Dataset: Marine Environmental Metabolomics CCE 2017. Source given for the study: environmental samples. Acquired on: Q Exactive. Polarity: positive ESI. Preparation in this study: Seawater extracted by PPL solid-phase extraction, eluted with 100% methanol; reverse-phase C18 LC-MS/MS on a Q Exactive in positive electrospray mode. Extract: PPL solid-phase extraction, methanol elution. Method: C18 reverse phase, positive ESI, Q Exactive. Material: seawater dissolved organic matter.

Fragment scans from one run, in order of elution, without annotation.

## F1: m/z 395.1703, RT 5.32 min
331.154 / 100%, 395.170 / 98%, 359.150 / 92%, 377.161 / 88%, 313.143 / 81%, 285.148 / 61%, 349.166 / 48%, 267.138 / 47%, 341.139 / 41%, 271.132 / 39%

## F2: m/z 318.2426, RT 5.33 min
318.242 / 100%, 289.216 / 15%, 229.195 / 8%, 221.154 / 6%, 173.133 / 5%, 161.133 / 4%, 201.164 / 3%, 95.086 / 3%, 301.216 / 2%, 300.162 / 2%

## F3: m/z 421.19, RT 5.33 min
421.190 / 100%, 357.171 / 32%, 403.139 / 31%, 403.184 / 31%, 385.168 / 25%, 339.160 / 23%, 311.164 / 18%, 297.148 / 18%, 357.133 / 17%, 375.140 / 16%

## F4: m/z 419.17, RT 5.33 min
419.170 / 100%, 401.159 / 30%, 355.154 / 29%, 383.148 / 18%, 327.159 / 18%, 373.166 / 16%, 281.154 / 15%, 337.143 / 14%, 267.137 / 13%, 313.144 / 13%

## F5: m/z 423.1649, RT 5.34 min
405.151 / 100%, 359.149 / 77%, 341.139 / 71%, 313.143 / 58%, 387.139 / 54%, 377.159 / 51%, 387.186 / 49%, 359.187 / 47%, 341.176 / 45%, 271.132 / 42%

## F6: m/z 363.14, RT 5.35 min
363.143 / 100%, 345.172 / 39%, 299.128 / 36%, 299.164 / 34%, 345.134 / 34%, 317.139 / 33%, 271.133 / 25%, 327.162 / 25%, 317.176 / 23%, 253.122 / 21%

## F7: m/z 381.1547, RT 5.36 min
317.139 / 100%, 381.154 / 91%, 363.145 / 79%, 271.133 / 68%, 345.134 / 63%, 335.150 / 58%, 299.128 / 50%, 345.171 / 45%, 317.175 / 45%, 289.143 / 40%

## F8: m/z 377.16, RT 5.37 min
377.159 / 100%, 359.150 / 39%, 313.143 / 36%, 331.154 / 24%, 341.139 / 21%, 285.149 / 20%, 267.138 / 18%, 295.133 / 16%, 271.133 / 16%, 225.128 / 14%

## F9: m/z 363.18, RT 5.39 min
345.133 / 100%, 345.173 / 95%, 317.139 / 84%, 327.162 / 75%, 299.164 / 70%, 299.128 / 65%, 271.133 / 59%, 319.166 / 49%, 157.101 / 47%, 317.175 / 46%

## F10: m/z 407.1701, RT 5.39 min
407.169 / 100%, 389.159 / 53%, 343.155 / 47%, 371.148 / 40%, 315.159 / 31%, 325.143 / 31%, 297.148 / 30%, 255.138 / 25%, 361.166 / 25%, 283.132 / 20%

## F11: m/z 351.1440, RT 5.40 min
351.143 / 100%, 333.133 / 62%, 305.138 / 55%, 287.128 / 53%, 259.133 / 36%, 241.122 / 34%, 287.164 / 34%, 333.170 / 33%, 315.122 / 33%, 315.159 / 33%

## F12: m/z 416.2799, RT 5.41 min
416.284 / 100%, 398.270 / 33%, 274.217 / 17%, 190.159 / 16%, 138.128 / 4%, 177.151 / 4%, 188.144 / 3%, 380.258 / 3%, 162.128 / 3%, 363.146 / 3%

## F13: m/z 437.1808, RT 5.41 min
437.185 / 100%, 419.174 / 75%, 373.166 / 66%, 401.159 / 61%, 355.154 / 50%, 327.160 / 46%, 267.138 / 35%, 383.147 / 33%, 359.151 / 33%, 119.086 / 32%

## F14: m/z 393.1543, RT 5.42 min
393.153 / 100%, 375.144 / 36%, 329.138 / 30%, 347.150 / 23%, 283.133 / 22%, 301.143 / 18%, 311.127 / 17%, 329.175 / 17%, 375.183 / 17%, 357.171 / 16%

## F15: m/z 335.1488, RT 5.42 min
335.148 / 100%, 317.139 / 55%, 271.133 / 43%, 289.144 / 41%, 243.138 / 34%, 299.128 / 26%, 229.122 / 25%, 317.175 / 21%, 157.102 / 21%, 187.112 / 19%

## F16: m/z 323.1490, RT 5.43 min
323.148 / 100%, 305.138 / 67%, 259.133 / 64%, 277.144 / 44%, 231.138 / 44%, 287.128 / 41%, 217.122 / 37%, 171.117 / 33%, 305.175 / 33%, 213.128 / 29%

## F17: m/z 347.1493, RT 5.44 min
347.149 / 100%, 301.144 / 39%, 329.139 / 35%, 283.133 / 30%, 255.138 / 24%, 241.122 / 20%, 329.177 / 20%, 157.102 / 18%, 283.169 / 16%, 311.164 / 15%

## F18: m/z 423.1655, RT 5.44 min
423.163 / 100%, 405.148 / 56%, 359.149 / 52%, 313.143 / 40%, 341.142 / 35%, 405.194 / 35%, 377.160 / 33%, 387.188 / 33%, 387.138 / 32%, 341.176 / 31%

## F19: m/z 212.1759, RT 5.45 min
170.154 / 100%, 212.176 / 77%, 152.144 / 46%

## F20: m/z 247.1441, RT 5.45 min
202.123 / 100%, 176.107 / 67%, 247.146 / 56%, 230.118 / 47%, 159.117 / 14%, 187.112 / 11%, 174.092 / 9%, 131.086 / 7%, 188.107 / 7%, 161.083 / 6%

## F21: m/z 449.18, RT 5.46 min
449.183 / 100%, 431.170 / 36%, 385.163 / 32%, 413.152 / 25%, 367.154 / 21%, 339.160 / 19%, 357.170 / 18%, 403.178 / 18%, 447.347 / 16%, 279.138 / 16%

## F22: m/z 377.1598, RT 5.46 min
377.159 / 100%, 359.149 / 45%, 313.143 / 32%, 331.155 / 28%, 285.149 / 22%, 341.139 / 18%, 295.133 / 18%, 267.138 / 17%, 271.133 / 15%, 359.189 / 15%

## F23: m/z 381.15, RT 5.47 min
381.153 / 100%, 317.139 / 98%, 363.144 / 93%, 299.128 / 71%, 271.133 / 68%, 335.148 / 68%, 345.134 / 67%, 345.171 / 56%, 299.164 / 51%, 173.097 / 47%

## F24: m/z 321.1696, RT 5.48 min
321.170 / 100%, 303.159 / 90%, 275.129 / 72%, 229.122 / 58%, 303.123 / 57%, 257.154 / 52%, 187.112 / 51%, 285.149 / 48%, 257.118 / 48%, 215.107 / 45%

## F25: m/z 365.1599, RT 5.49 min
365.159 / 100%, 347.150 / 77%, 301.143 / 77%, 319.154 / 54%, 329.139 / 47%, 283.133 / 40%, 255.138 / 40%, 241.123 / 37%, 273.148 / 35%, 213.128 / 30%

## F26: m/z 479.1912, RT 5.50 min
479.193 / 100%, 461.183 / 48%, 415.177 / 39%, 447.345 / 38%, 443.162 / 38%, 369.170 / 36%, 107.086 / 33%, 157.101 / 30%, 123.081 / 27%, 105.070 / 27%

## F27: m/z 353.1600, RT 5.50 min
289.143 / 100%, 335.149 / 97%, 317.138 / 93%, 353.159 / 92%, 307.154 / 72%, 271.133 / 70%, 243.138 / 59%, 229.123 / 58%, 201.128 / 41%, 215.107 / 41%

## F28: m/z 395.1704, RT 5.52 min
395.170 / 100%, 377.159 / 98%, 331.154 / 83%, 313.143 / 82%, 359.149 / 79%, 285.149 / 66%, 349.165 / 52%, 243.138 / 43%, 303.159 / 40%, 267.138 / 39%

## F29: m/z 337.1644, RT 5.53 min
337.164 / 100%, 319.154 / 77%, 273.149 / 64%, 301.143 / 49%, 291.159 / 37%, 255.138 / 37%, 319.118 / 35%, 231.138 / 31%, 245.154 / 30%, 291.123 / 29%

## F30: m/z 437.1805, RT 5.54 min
437.184 / 100%, 373.165 / 58%, 419.173 / 56%, 355.154 / 42%, 401.158 / 38%, 327.160 / 33%, 383.148 / 28%, 239.143 / 27%, 313.143 / 27%, 391.181 / 27%

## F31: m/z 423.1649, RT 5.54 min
423.159 / 100%, 405.149 / 76%, 359.149 / 49%, 341.176 / 47%, 377.158 / 44%, 313.143 / 41%, 313.180 / 38%, 341.138 / 37%, 387.138 / 35%, 387.187 / 32%

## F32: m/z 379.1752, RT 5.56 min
379.175 / 100%, 315.159 / 68%, 361.166 / 66%, 343.155 / 53%, 297.148 / 42%, 269.154 / 41%, 333.170 / 38%, 361.127 / 38%, 173.096 / 33%, 333.133 / 32%

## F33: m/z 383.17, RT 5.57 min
347.149 / 100%, 301.143 / 99%, 319.154 / 95%, 365.160 / 94%, 273.149 / 73%, 337.165 / 54%, 329.138 / 48%, 255.139 / 44%, 173.096 / 43%, 259.132 / 39%

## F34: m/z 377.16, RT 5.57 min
377.159 / 100%, 359.149 / 38%, 313.143 / 29%, 331.154 / 29%, 341.139 / 20%, 267.138 / 18%, 285.149 / 18%, 295.132 / 15%, 271.133 / 15%, 359.188 / 15%

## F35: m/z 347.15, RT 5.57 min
347.148 / 100%, 329.139 / 33%, 301.144 / 33%, 329.176 / 30%, 283.133 / 24%, 255.138 / 23%, 241.122 / 18%, 311.164 / 18%, 185.096 / 17%, 213.091 / 16%

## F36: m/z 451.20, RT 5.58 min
451.206 / 100%, 387.185 / 89%, 415.175 / 69%, 369.170 / 67%, 433.194 / 60%, 387.135 / 52%, 447.348 / 52%, 397.160 / 48%, 157.102 / 48%, 123.081 / 43%

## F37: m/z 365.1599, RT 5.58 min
365.159 / 100%, 347.150 / 68%, 301.143 / 65%, 329.138 / 48%, 319.154 / 46%, 273.149 / 39%, 255.138 / 35%, 283.133 / 33%, 241.122 / 30%, 259.133 / 29%

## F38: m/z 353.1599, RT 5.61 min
317.138 / 100%, 289.143 / 96%, 335.149 / 96%, 353.159 / 65%, 243.138 / 60%, 271.133 / 57%, 229.122 / 46%, 275.128 / 42%, 307.154 / 42%, 261.149 / 38%

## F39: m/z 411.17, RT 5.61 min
367.296 / 100%, 214.144 / 99%, 231.170 / 92%, 347.150 / 85%, 329.138 / 74%, 154.123 / 57%, 393.149 / 56%, 375.144 / 53%, 329.176 / 45%, 299.233 / 43%

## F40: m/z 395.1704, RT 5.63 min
395.169 / 100%, 377.160 / 96%, 331.154 / 94%, 359.149 / 77%, 313.143 / 72%, 285.148 / 60%, 271.133 / 45%, 349.166 / 45%, 303.159 / 42%, 173.096 / 36%

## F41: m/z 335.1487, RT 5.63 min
335.148 / 100%, 317.138 / 54%, 271.133 / 45%, 289.144 / 40%, 317.175 / 33%, 229.122 / 30%, 243.138 / 28%, 299.127 / 24%, 171.117 / 22%, 257.117 / 21%

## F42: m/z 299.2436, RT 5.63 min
299.244 / 100%, 212.176 / 29%, 240.196 / 22%, 152.144 / 20%, 170.154 / 16%, 282.217 / 15%, 239.212 / 13%, 222.185 / 11%, 265.191 / 6%, 153.128 / 6%

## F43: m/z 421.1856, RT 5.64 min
421.185 / 100%, 403.179 / 36%, 357.170 / 31%, 339.160 / 27%, 311.163 / 23%, 385.166 / 22%, 357.132 / 18%, 297.148 / 17%, 375.183 / 17%, 293.154 / 14%

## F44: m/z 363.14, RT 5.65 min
363.142 / 100%, 345.171 / 45%, 299.164 / 43%, 345.133 / 36%, 317.138 / 36%, 327.159 / 32%, 299.128 / 32%, 271.133 / 31%, 317.175 / 28%, 281.153 / 22%

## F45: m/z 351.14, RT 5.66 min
351.142 / 100%, 333.133 / 53%, 287.128 / 49%, 305.138 / 47%, 287.164 / 45%, 333.170 / 41%, 315.159 / 37%, 259.133 / 32%, 269.153 / 31%, 245.118 / 31%

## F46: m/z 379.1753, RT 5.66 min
379.175 / 100%, 361.165 / 59%, 315.159 / 49%, 343.154 / 47%, 297.148 / 36%, 333.170 / 31%, 269.153 / 29%, 315.122 / 29%, 287.164 / 28%, 361.127 / 28%

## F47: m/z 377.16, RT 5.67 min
377.159 / 100%, 359.149 / 44%, 313.143 / 32%, 331.155 / 30%, 285.148 / 25%, 341.138 / 20%, 267.138 / 18%, 359.187 / 17%, 269.153 / 16%, 295.133 / 15%

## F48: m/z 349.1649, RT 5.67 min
349.165 / 100%, 285.148 / 56%, 331.154 / 56%, 303.159 / 44%, 313.143 / 31%, 243.138 / 29%, 257.153 / 28%, 171.117 / 24%, 225.128 / 24%, 303.122 / 22%

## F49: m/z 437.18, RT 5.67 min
437.180 / 100%, 373.166 / 60%, 355.154 / 49%, 419.168 / 48%, 401.158 / 41%, 391.177 / 32%, 327.159 / 31%, 281.154 / 26%, 383.148 / 26%, 341.139 / 26%

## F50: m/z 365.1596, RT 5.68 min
365.158 / 100%, 347.149 / 69%, 301.143 / 59%, 319.154 / 53%, 329.138 / 43%, 273.148 / 41%, 255.138 / 40%, 283.133 / 39%, 241.123 / 28%, 259.132 / 27%

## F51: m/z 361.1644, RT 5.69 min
361.164 / 100%, 343.154 / 24%, 297.148 / 14%, 315.159 / 13%, 325.144 / 11%, 269.154 / 10%, 317.136 / 10%, 255.138 / 8%, 209.133 / 7%, 283.133 / 7%

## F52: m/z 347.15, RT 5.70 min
347.148 / 100%, 301.143 / 29%, 329.175 / 27%, 329.139 / 26%, 283.133 / 24%, 255.138 / 22%, 163.074 / 22%, 283.169 / 20%, 301.179 / 16%, 311.164 / 15%

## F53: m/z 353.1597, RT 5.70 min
335.149 / 100%, 289.143 / 95%, 353.159 / 92%, 317.138 / 78%, 275.128 / 66%, 243.138 / 61%, 271.133 / 55%, 307.153 / 47%, 247.133 / 46%, 229.122 / 38%

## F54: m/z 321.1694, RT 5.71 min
321.170 / 100%, 303.159 / 58%, 275.164 / 42%, 257.154 / 41%, 285.148 / 36%, 289.154 / 35%, 303.122 / 33%, 275.128 / 32%, 229.122 / 32%, 187.112 / 29%

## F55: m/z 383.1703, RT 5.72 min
319.154 / 100%, 365.160 / 82%, 301.143 / 76%, 273.149 / 75%, 347.149 / 73%, 173.096 / 61%, 191.107 / 56%, 219.102 / 44%, 213.128 / 42%, 329.138 / 40%

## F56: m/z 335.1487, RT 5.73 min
335.148 / 100%, 317.139 / 46%, 289.144 / 42%, 271.133 / 36%, 243.138 / 34%, 229.123 / 22%, 317.175 / 22%, 299.128 / 20%, 271.169 / 19%, 157.102 / 18%

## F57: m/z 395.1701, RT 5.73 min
395.169 / 100%, 331.154 / 97%, 359.148 / 83%, 377.159 / 79%, 313.143 / 68%, 285.148 / 57%, 349.165 / 48%, 341.139 / 47%, 303.158 / 39%, 271.133 / 38%

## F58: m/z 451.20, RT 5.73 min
269.157 / 100%, 451.206 / 97%, 433.192 / 83%, 369.170 / 75%, 251.147 / 71%, 415.175 / 70%, 387.183 / 67%, 109.065 / 58%, 268.154 / 57%, 341.176 / 54%

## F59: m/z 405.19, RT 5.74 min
405.192 / 100%, 341.176 / 41%, 387.187 / 41%, 387.137 / 39%, 341.138 / 34%, 359.147 / 32%, 359.189 / 29%, 369.170 / 26%, 323.164 / 24%, 295.132 / 22%

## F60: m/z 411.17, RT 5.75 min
347.149 / 100%, 329.138 / 95%, 375.141 / 88%, 393.148 / 80%, 365.159 / 68%, 287.127 / 66%, 109.065 / 65%, 255.138 / 65%, 301.143 / 64%, 393.191 / 63%

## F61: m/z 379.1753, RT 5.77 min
379.175 / 100%, 361.165 / 62%, 315.159 / 59%, 343.154 / 52%, 333.170 / 36%, 297.148 / 36%, 269.153 / 34%, 255.138 / 28%, 361.127 / 27%, 287.164 / 24%

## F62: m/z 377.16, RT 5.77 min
377.158 / 100%, 359.149 / 39%, 313.143 / 34%, 331.154 / 30%, 341.139 / 19%, 267.138 / 18%, 285.148 / 18%, 271.133 / 17%, 359.187 / 17%, 295.133 / 16%

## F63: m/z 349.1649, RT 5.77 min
349.165 / 100%, 331.154 / 67%, 285.148 / 48%, 303.159 / 45%, 313.143 / 33%, 257.153 / 33%, 243.138 / 30%, 267.138 / 25%, 157.101 / 21%, 239.144 / 19%

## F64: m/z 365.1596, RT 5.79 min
365.159 / 100%, 347.149 / 75%, 301.143 / 69%, 319.154 / 46%, 329.138 / 43%, 273.149 / 40%, 283.132 / 37%, 255.138 / 36%, 259.133 / 35%, 347.186 / 29%

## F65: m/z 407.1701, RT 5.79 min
407.169 / 100%, 389.160 / 47%, 343.154 / 34%, 325.143 / 24%, 371.147 / 23%, 371.190 / 21%, 297.148 / 21%, 315.159 / 21%, 361.166 / 21%, 325.180 / 19%

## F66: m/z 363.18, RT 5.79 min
363.180 / 100%, 345.171 / 54%, 327.159 / 44%, 299.164 / 44%, 345.133 / 34%, 317.138 / 31%, 299.128 / 30%, 317.175 / 27%, 271.134 / 23%, 281.154 / 23%

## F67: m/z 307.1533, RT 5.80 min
307.153 / 100%, 289.143 / 48%, 243.138 / 41%, 261.149 / 36%, 159.117 / 27%, 201.127 / 27%, 145.101 / 26%, 215.143 / 25%, 187.112 / 23%, 173.133 / 22%

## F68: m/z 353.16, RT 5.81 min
335.149 / 100%, 289.143 / 83%, 353.159 / 76%, 317.138 / 68%, 271.133 / 53%, 243.138 / 48%, 307.154 / 48%, 229.123 / 45%, 261.148 / 37%, 293.137 / 37%

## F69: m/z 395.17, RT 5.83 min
395.168 / 100%, 331.154 / 83%, 377.158 / 74%, 313.143 / 64%, 359.150 / 53%, 285.148 / 46%, 349.166 / 36%, 303.159 / 34%, 271.133 / 33%, 267.138 / 30%

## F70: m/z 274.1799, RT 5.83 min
274.180 / 100%, 112.076 / 44%, 160.112 / 11%, 178.123 / 10%, 174.128 / 8%, 82.065 / 6%, 94.065 / 5%, 272.164 / 5%, 188.144 / 4%, 189.151 / 4%

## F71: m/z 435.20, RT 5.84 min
417.200 / 100%, 417.152 / 87%, 371.190 / 86%, 353.177 / 71%, 389.154 / 66%, 371.144 / 65%, 211.112 / 58%, 399.184 / 58%, 119.086 / 56%, 311.163 / 52%

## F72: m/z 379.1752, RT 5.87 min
379.175 / 100%, 361.165 / 77%, 315.159 / 68%, 343.155 / 50%, 297.148 / 42%, 333.170 / 37%, 269.154 / 33%, 287.164 / 29%, 255.137 / 25%, 361.127 / 25%

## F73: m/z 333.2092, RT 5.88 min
333.211 / 100%, 315.158 / 12%, 95.086 / 10%, 119.086 / 9%, 287.164 / 8%, 315.093 / 8%, 109.101 / 8%, 269.154 / 8%, 189.164 / 7%, 105.070 / 7%

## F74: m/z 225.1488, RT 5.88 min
85.029 / 100%, 207.138 / 91%, 123.117 / 61%, 225.149 / 24%, 151.075 / 10%, 121.101 / 10%, 107.086 / 9%, 149.096 / 7%, 167.107 / 6%, 125.096 / 6%

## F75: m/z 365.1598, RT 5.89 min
365.158 / 100%, 301.143 / 68%, 347.150 / 65%, 319.154 / 51%, 329.138 / 42%, 255.138 / 38%, 329.175 / 36%, 283.133 / 35%, 347.186 / 33%, 273.149 / 33%

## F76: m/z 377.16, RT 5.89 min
377.158 / 100%, 359.149 / 32%, 313.143 / 24%, 331.154 / 22%, 285.148 / 16%, 359.187 / 15%, 341.138 / 13%, 225.128 / 13%, 267.138 / 13%, 271.134 / 11%

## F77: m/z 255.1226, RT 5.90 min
177.091 / 100%, 135.081 / 94%, 205.086 / 62%, 131.086 / 19%, 149.096 / 14%, 159.081 / 14%, 223.097 / 13%, 117.070 / 13%, 237.149 / 11%, 163.076 / 10%

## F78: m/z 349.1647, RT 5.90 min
349.165 / 100%, 285.148 / 53%, 331.154 / 51%, 303.159 / 45%, 313.143 / 33%, 243.138 / 26%, 257.154 / 25%, 267.138 / 25%, 271.133 / 21%, 136.076 / 21%

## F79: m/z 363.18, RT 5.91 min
363.180 / 100%, 345.171 / 90%, 299.164 / 71%, 327.159 / 41%, 345.134 / 37%, 299.127 / 33%, 317.175 / 30%, 317.138 / 28%, 285.148 / 27%, 257.154 / 26%

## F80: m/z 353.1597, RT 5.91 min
335.149 / 100%, 289.143 / 96%, 353.159 / 84%, 317.138 / 66%, 307.153 / 61%, 271.133 / 60%, 243.138 / 51%, 229.123 / 49%, 275.128 / 41%, 187.112 / 40%

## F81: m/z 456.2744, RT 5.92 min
438.264 / 100%, 456.273 / 78%, 258.185 / 46%, 420.254 / 32%, 274.180 / 24%, 402.243 / 13%, 257.177 / 7%, 110.097 / 5%, 248.201 / 5%, 189.091 / 4%

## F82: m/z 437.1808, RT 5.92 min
437.178 / 100%, 373.165 / 44%, 401.154 / 36%, 419.167 / 35%, 355.155 / 34%, 327.159 / 29%, 391.178 / 26%, 173.096 / 24%, 281.153 / 23%, 355.188 / 22%

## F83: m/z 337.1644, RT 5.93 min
337.164 / 100%, 319.154 / 84%, 273.148 / 66%, 291.159 / 55%, 301.143 / 50%, 245.154 / 41%, 255.138 / 37%, 231.138 / 36%, 227.143 / 29%, 259.132 / 28%

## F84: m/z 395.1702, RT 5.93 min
395.166 / 100%, 331.154 / 78%, 359.149 / 68%, 377.160 / 65%, 285.148 / 63%, 313.143 / 62%, 349.167 / 45%, 257.154 / 40%, 271.133 / 40%, 267.138 / 38%

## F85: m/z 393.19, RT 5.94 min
393.191 / 100%, 329.175 / 58%, 329.138 / 57%, 375.143 / 54%, 375.181 / 53%, 357.170 / 49%, 347.148 / 38%, 301.143 / 33%, 311.163 / 30%, 357.133 / 29%

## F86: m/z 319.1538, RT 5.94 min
319.154 / 100%, 301.143 / 49%, 273.149 / 43%, 255.138 / 29%, 171.117 / 25%, 157.101 / 24%, 227.143 / 22%, 213.128 / 21%, 301.180 / 21%, 185.133 / 19%

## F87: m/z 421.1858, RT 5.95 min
421.190 / 100%, 403.174 / 45%, 357.171 / 37%, 385.164 / 34%, 339.159 / 30%, 311.164 / 28%, 375.181 / 24%, 269.153 / 18%, 297.148 / 16%, 109.065 / 16%

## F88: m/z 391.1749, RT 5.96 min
149.024 / 100%, 391.175 / 80%, 327.159 / 28%, 373.165 / 25%, 345.170 / 22%, 355.155 / 19%, 299.164 / 15%, 281.153 / 14%, 157.101 / 13%, 309.148 / 11%

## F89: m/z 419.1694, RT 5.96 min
419.168 / 100%, 401.154 / 23%, 355.153 / 18%, 373.163 / 17%, 401.197 / 15%, 355.191 / 12%, 383.189 / 12%, 337.180 / 11%, 119.086 / 10%, 309.148 / 10%

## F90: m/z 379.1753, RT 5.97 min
379.176 / 100%, 361.166 / 57%, 315.159 / 47%, 343.155 / 35%, 297.148 / 31%, 269.153 / 29%, 333.170 / 27%, 287.164 / 26%, 255.138 / 21%, 301.143 / 19%

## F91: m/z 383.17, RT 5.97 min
365.160 / 100%, 319.154 / 93%, 301.143 / 84%, 347.150 / 68%, 273.148 / 58%, 259.133 / 50%, 231.138 / 49%, 255.138 / 47%, 157.101 / 45%, 329.137 / 44%

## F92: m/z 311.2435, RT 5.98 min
311.244 / 100%, 252.196 / 23%, 212.176 / 22%, 152.143 / 20%, 170.154 / 16%, 294.217 / 15%, 251.212 / 12%, 234.185 / 9%, 293.138 / 7%, 153.128 / 6%

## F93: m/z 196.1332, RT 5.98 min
178.123 / 100%, 196.133 / 93%, 150.091 / 13%, 113.964 / 7%, 150.127 / 3%

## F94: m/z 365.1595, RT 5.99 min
365.159 / 100%, 301.143 / 60%, 347.149 / 57%, 319.154 / 46%, 347.186 / 35%, 329.138 / 34%, 283.132 / 33%, 255.138 / 30%, 273.149 / 30%, 329.175 / 30%

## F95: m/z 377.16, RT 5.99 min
377.157 / 100%, 359.149 / 14%, 313.143 / 13%, 331.154 / 11%, 359.186 / 7%, 341.176 / 6%, 313.179 / 6%, 341.138 / 6%, 285.148 / 6%, 271.132 / 6%

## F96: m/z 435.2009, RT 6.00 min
417.198 / 100%, 353.176 / 88%, 399.185 / 87%, 371.187 / 76%, 417.151 / 67%, 133.102 / 64%, 107.085 / 59%, 389.155 / 57%, 371.145 / 53%, 381.169 / 53%

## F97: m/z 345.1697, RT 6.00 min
345.170 / 100%, 327.159 / 26%, 281.154 / 18%, 299.164 / 13%, 309.150 / 11%, 327.122 / 8%, 253.159 / 8%, 225.127 / 7%, 299.128 / 6%, 157.101 / 6%

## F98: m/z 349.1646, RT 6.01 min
349.164 / 100%, 331.154 / 60%, 285.148 / 47%, 303.159 / 42%, 257.154 / 31%, 313.143 / 30%, 243.138 / 24%, 267.138 / 19%, 197.132 / 18%, 173.096 / 18%

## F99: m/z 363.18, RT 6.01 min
363.180 / 100%, 345.171 / 42%, 299.164 / 38%, 327.159 / 38%, 345.133 / 27%, 317.139 / 25%, 257.154 / 24%, 317.175 / 24%, 299.127 / 23%, 271.168 / 21%

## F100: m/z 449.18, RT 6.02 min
449.176 / 100%, 431.160 / 26%, 385.160 / 22%, 413.202 / 20%, 431.221 / 18%, 133.101 / 17%, 447.345 / 17%, 367.154 / 16%, 385.202 / 15%, 107.086 / 14%
